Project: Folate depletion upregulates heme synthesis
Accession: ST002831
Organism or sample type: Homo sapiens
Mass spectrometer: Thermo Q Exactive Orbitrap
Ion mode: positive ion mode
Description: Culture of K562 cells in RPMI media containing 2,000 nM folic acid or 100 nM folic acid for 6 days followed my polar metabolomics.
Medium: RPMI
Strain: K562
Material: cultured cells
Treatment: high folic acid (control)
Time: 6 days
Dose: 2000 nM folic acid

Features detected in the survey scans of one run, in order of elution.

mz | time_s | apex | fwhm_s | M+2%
346.125 | 651 | 1.4e5 | 17 | -
227.066 | 651 | 1.3e5 | 22 | -
184.140 | 651 | 1.3e5 | 11 | -
302.071 | 651 | 1.3e5 | 13 | -
150.055 | 651 | 1.2e5 | 9 | -
233.059 | 651 | 1.2e5 | 37 | -
219.006 | 651 | 1.2e5 | 11 | -
786.600 | 651 | 1.1e5 | 28 | -
127.039 | 651 | 1.0e5 | 22 | -
194.066 | 651 | 9.7e4 | 17 | -
198.097 | 654 | 1.1e6 | 17 | -
617.948 | 654 | 9.4e5 | 32 | -
706.227 | 654 | 7.7e5 | 28 | -
330.093 | 654 | 6.3e5 | 13 | -
260.044 | 654 | 5.3e5 | 11 | -
205.082 | 654 | 5.0e5 | 17 | -
620.199 | 654 | 4.4e5 | 15 | -
726.014 | 654 | 3.7e5 | 11 | -
244.067 | 654 | 3.3e5 | 15 | -
706.513 | 654 | 2.7e5 | 30 | -
319.077 | 654 | 2.6e5 | 13 | -
182.045 | 654 | 1.7e5 | 43 | -
706.797 | 654 | 1.6e5 | 13 | -
231.061 | 654 | 1.6e5 | 17 | -
266.088 | 654 | 1.3e5 | 50 | -
307.077 | 654 | 1.1e5 | 11 | -
255.061 | 654 | 1.0e5 | 13 | -
788.614 | 654 | 1.0e5 | 32 | -
306.075 | 654 | 9.9e4 | 17 | -
348.070 | 656 | 1.0e6 | 24 | -
428.037 | 656 | 9.3e5 | 19 | -
617.823 | 656 | 8.6e5 | 26 | -
706.083 | 656 | 6.5e5 | 30 | -
309.129 | 656 | 6.1e5 | 9 | -
397.165 | 656 | 5.8e5 | 37 | -
627.950 | 656 | 4.4e5 | 19 | -
333.094 | 656 | 3.6e5 | 13 | -
219.018 | 656 | 3.6e5 | 13 | -
620.073 | 656 | 3.4e5 | 28 | -
337.088 | 656 | 1.9e5 | 22 | -
